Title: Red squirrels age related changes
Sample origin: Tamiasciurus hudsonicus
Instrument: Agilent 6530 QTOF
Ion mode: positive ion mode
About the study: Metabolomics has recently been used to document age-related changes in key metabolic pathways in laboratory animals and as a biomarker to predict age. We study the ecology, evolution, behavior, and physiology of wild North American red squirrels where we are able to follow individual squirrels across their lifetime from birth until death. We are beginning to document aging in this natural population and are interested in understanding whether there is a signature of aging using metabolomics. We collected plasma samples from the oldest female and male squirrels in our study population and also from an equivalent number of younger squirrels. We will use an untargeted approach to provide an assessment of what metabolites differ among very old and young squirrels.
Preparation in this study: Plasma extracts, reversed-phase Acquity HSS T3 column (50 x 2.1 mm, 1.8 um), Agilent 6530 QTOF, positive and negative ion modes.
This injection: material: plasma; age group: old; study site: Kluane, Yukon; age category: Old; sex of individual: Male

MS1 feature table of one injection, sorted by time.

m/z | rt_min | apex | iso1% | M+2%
577.431 | 23.45 | 3.8e3 | 56 | 44
876.727 | 23.45 | 3.6e3 | - | -
464.369 | 23.45 | 3.1e3 | - | -
419.316 | 23.46 | 8.3e3 | 31 | -
875.738 | 23.46 | 5.3e3 | - | -
597.448 | 23.46 | 3.9e3 | - | -
444.308 | 23.46 | 3.3e3 | - | -
571.398 | 23.47 | 4.5e3 | - | -
632.464 | 23.48 | 4.2e3 | 55 | 23
777.574 | 23.48 | 3.3e3 | 55 | 27
661.528 | 23.49 | 1.3e4 | 40 | -
632.468 | 23.49 | 3.7e3 | 62 | 26
393.302 | 23.49 | 3.3e3 | - | -
744.548 | 23.49 | 3.1e3 | - | -
319.260 | 23.49 | 9.2e3 | 20 | 12
691.537 | 23.49 | 4.7e3 | 47 | -
265.252 | 23.49 | 4.0e3 | - | -
552.404 | 23.49 | 3.4e3 | - | -
718.503 | 23.50 | 1.6e4 | - | -
720.539 | 23.50 | 3.2e3 | 48 | -
775.618 | 23.50 | 3.0e3 | - | -
541.353 | 23.51 | 1.2e4 | 36 | -
828.608 | 23.51 | 6.5e3 | - | -
699.539 | 23.51 | 3.9e3 | - | -
493.354 | 23.51 | 3.2e3 | - | -
800.579 | 23.52 | 1.4e4 | 51 | -
525.363 | 23.52 | 1.3e4 | 30 | 12
347.294 | 23.52 | 1.1e4 | - | -
723.541 | 23.52 | 5.8e3 | - | -
743.561 | 23.52 | 4.2e3 | - | -
369.277 | 23.53 | 1.5e4 | 26 | -
390.254 | 23.53 | 5.6e3 | 47 | -
654.451 | 23.53 | 4.2e3 | - | -
364.322 | 23.53 | 4.1e3 | - | -
616.437 | 23.53 | 4.1e3 | 37 | -
193.124 | 23.53 | 3.5e3 | - | -
763.539 | 23.54 | 7.1e3 | 52 | 20
818.585 | 23.54 | 4.3e3 | 62 | -
675.522 | 23.55 | 6.9e3 | - | -
455.319 | 23.55 | 4.6e3 | - | -
676.516 | 23.55 | 3.4e3 | - | -
101.965 | 23.56 | 6.8e3 | - | -
599.464 | 23.57 | 1.2e4 | 43 | -
167.009 | 23.57 | 4.1e3 | - | -
585.382 | 23.57 | 3.4e3 | - | -
185.988 | 23.57 | 3.2e3 | - | -
139.983 | 23.57 | 3.1e3 | - | -
455.315 | 23.58 | 5.7e3 | - | -
608.465 | 23.58 | 4.8e3 | 46 | -
687.547 | 23.58 | 4.7e3 | 57 | 23
673.555 | 23.58 | 4.1e3 | - | -
876.726 | 23.58 | 3.6e3 | 54 | -
568.428 | 23.58 | 3.2e3 | - | -
829.723 | 23.59 | 5.5e3 | - | -
176.953 | 23.59 | 3.7e3 | - | -
698.517 | 23.59 | 3.5e3 | - | -
875.749 | 23.59 | 6.2e3 | - | -
133.930 | 23.59 | 3.8e3 | - | -
421.332 | 23.59 | 3.5e3 | - | -
479.375 | 23.59 | 3.4e3 | 31 | -
140.995 | 23.60 | 1.5e4 | - | -
826.594 | 23.60 | 9.4e3 | 47 | 22
804.610 | 23.60 | 8.7e3 | 52 | -
717.555 | 23.60 | 5.0e3 | 55 | -
825.584 | 23.60 | 4.9e3 | - | -
126.986 | 23.60 | 3.6e3 | - | -
205.988 | 23.60 | 3.4e3 | - | -
145.954 | 23.61 | 2.0e4 | - | -
186.981 | 23.61 | 1.6e4 | - | -
445.367 | 23.61 | 1.5e4 | 33 | 9
141.960 | 23.61 | 1.3e4 | - | -
902.736 | 23.61 | 1.1e4 | - | -
874.784 | 23.61 | 7.4e3 | - | -
756.561 | 23.61 | 4.8e3 | 49 | 36
707.569 | 23.61 | 4.3e3 | 56 | -
876.736 | 23.61 | 3.4e3 | - | -
147.952 | 23.61 | 3.3e3 | - | -
905.756 | 23.61 | 3.1e3 | 73 | 46
127.957 | 23.62 | 1.0e4 | - | -
116.986 | 23.62 | 5.3e3 | - | -
113.976 | 23.62 | 3.9e3 | - | -
579.439 | 23.63 | 1.2e4 | 47 | 16
655.490 | 23.63 | 5.9e3 | 54 | -
595.419 | 23.63 | 3.4e3 | 35 | -
752.523 | 23.64 | 4.6e3 | 52 | -
181.124 | 23.64 | 8.8e3 | 29 | -
345.277 | 23.64 | 4.6e3 | - | -
182.630 | 23.64 | 4.5e3 | 36 | -
774.551 | 23.64 | 4.0e3 | - | -
323.294 | 23.65 | 1.1e4 | 25 | -
772.548 | 23.65 | 7.4e3 | - | -
567.375 | 23.65 | 4.1e3 | - | -
182.968 | 23.66 | 7.0e3 | - | -
705.554 | 23.66 | 6.9e3 | 46 | -
725.558 | 23.67 | 1.1e4 | 56 | -
451.285 | 23.67 | 9.5e3 | 33 | -
794.534 | 23.67 | 7.2e3 | - | -
848.577 | 23.67 | 5.2e3 | - | -
727.541 | 23.67 | 4.9e3 | - | -
351.258 | 23.67 | 3.7e3 | - | -
386.751 | 23.67 | 3.4e3 | - | -
410.257 | 23.67 | 3.1e3 | - | -
357.250 | 23.68 | 1.2e4 | 43 | -
747.542 | 23.68 | 7.6e3 | - | -
748.545 | 23.68 | 6.7e3 | - | -
159.982 | 23.68 | 5.5e3 | 20 | -
774.538 | 23.68 | 4.1e3 | - | -
770.498 | 23.68 | 4.1e3 | - | -
864.575 | 23.68 | 3.1e3 | 55 | -
122.977 | 23.68 | 3.0e3 | - | -
99.969 | 23.69 | 1.7e4 | - | -
910.550 | 23.69 | 6.6e3 | - | -
555.370 | 23.70 | 1.3e4 | - | -
901.726 | 23.71 | 1.7e4 | - | -
174.958 | 23.71 | 6.1e3 | - | -
323.710 | 23.71 | 5.7e3 | 40 | -
214.988 | 23.71 | 3.3e3 | - | -
539.375 | 23.72 | 1.2e4 | - | -
909.546 | 23.72 | 1.2e4 | - | -
822.561 | 23.72 | 7.2e3 | 55 | -
903.742 | 23.72 | 4.4e3 | - | -
138.972 | 23.72 | 4.1e3 | - | -
173.961 | 23.73 | 8.1e3 | - | -
142.990 | 23.73 | 6.8e3 | - | -
740.559 | 23.73 | 5.5e3 | - | -
765.548 | 23.73 | 3.9e3 | 72 | -
931.529 | 23.74 | 3.1e3 | - | -
581.454 | 23.74 | 6.5e3 | - | -
820.547 | 23.74 | 5.7e3 | 60 | -
750.510 | 23.75 | 1.7e4 | 50 | -
824.566 | 23.75 | 4.8e3 | - | -
379.244 | 23.76 | 8.9e3 | 48 | -
799.561 | 23.76 | 3.5e3 | - | -
378.245 | 23.76 | 3.3e3 | 39 | -
641.407 | 23.77 | 9.4e3 | 39 | 19
497.364 | 23.77 | 8.3e3 | 36 | 15
720.528 | 23.77 | 3.9e3 | - | -
846.561 | 23.77 | 3.1e3 | 67 | -
417.733 | 23.78 | 5.6e3 | 60 | -
759.020 | 23.78 | 3.8e3 | 100 | -
418.738 | 23.78 | 3.1e3 | - | -
613.247 | 23.79 | 8.3e3 | 40 | 16
500.314 | 23.79 | 5.8e3 | 32 | -
650.510 | 23.79 | 5.5e3 | 36 | -
868.508 | 23.79 | 3.8e3 | 78 | -
919.468 | 23.79 | 3.3e3 | 69 | 41
797.545 | 23.79 | 1.2e4 | 66 | -
766.540 | 23.79 | 8.2e3 | 52 | 32
500.317 | 23.79 | 5.4e3 | 34 | -
858.483 | 23.79 | 4.8e3 | 58 | 53
884.603 | 23.79 | 3.5e3 | - | -
880.468 | 23.79 | 3.1e3 | 55 | 62
743.566 | 23.80 | 1.7e4 | 47 | 15
788.525 | 23.80 | 5.4e3 | 61 | -
406.759 | 23.80 | 4.8e3 | 49 | -
625.413 | 23.81 | 3.5e3 | - | -
700.529 | 23.82 | 7.5e3 | - | -
731.565 | 23.82 | 5.8e3 | 52 | 27
753.544 | 23.82 | 3.2e3 | - | -
169.984 | 23.83 | 5.6e3 | - | -
657.505 | 23.83 | 5.3e3 | 54 | -
874.779 | 23.83 | 3.2e3 | - | -
901.725 | 23.84 | 1.4e4 | 67 | 27
749.556 | 23.84 | 5.6e3 | - | -
738.544 | 23.84 | 4.6e3 | - | -
599.433 | 23.84 | 7.4e3 | 39 | -
677.556 | 23.84 | 6.2e3 | 51 | -
739.565 | 23.84 | 4.9e3 | 52 | -
699.538 | 23.84 | 3.6e3 | - | -
601.481 | 23.84 | 3.3e3 | 42 | -
364.257 | 23.86 | 1.1e4 | 44 | -
784.510 | 23.86 | 7.3e3 | - | -
369.352 | 23.86 | 6.7e3 | 33 | -
568.383 | 23.86 | 5.2e3 | - | -
413.267 | 23.86 | 3.9e3 | - | -
757.548 | 23.86 | 3.7e3 | 67 | -
763.542 | 23.86 | 3.7e3 | - | -
625.908 | 23.86 | 3.6e3 | 87 | -
808.553 | 23.86 | 3.6e3 | - | -
801.024 | 23.86 | 3.4e3 | 63 | -
744.024 | 23.86 | 3.3e3 | - | -
741.550 | 23.87 | 1.2e4 | - | -
755.030 | 23.87 | 1.1e4 | 32 | 13
559.400 | 23.87 | 7.2e3 | 94 | -
762.550 | 23.87 | 5.8e3 | - | -
708.530 | 23.87 | 5.0e3 | 75 | -
393.758 | 23.87 | 4.1e3 | 51 | -
769.522 | 23.87 | 3.9e3 | 78 | -
373.243 | 23.87 | 3.0e3 | - | -
850.542 | 23.88 | 1.6e4 | 56 | -
481.369 | 23.88 | 7.9e3 | 33 | -
396.747 | 23.89 | 4.2e3 | 59 | -
676.530 | 23.89 | 4.0e3 | - | -
727.571 | 23.89 | 1.8e4 | 49 | -
189.638 | 23.89 | 1.8e4 | 17 | -
627.534 | 23.89 | 1.3e4 | 43 | 14
169.124 | 23.89 | 5.9e3 | - | -
887.564 | 23.89 | 3.8e3 | 58 | -
725.536 | 23.89 | 3.0e3 | - | -
425.340 | 23.90 | 7.3e3 | 32 | -
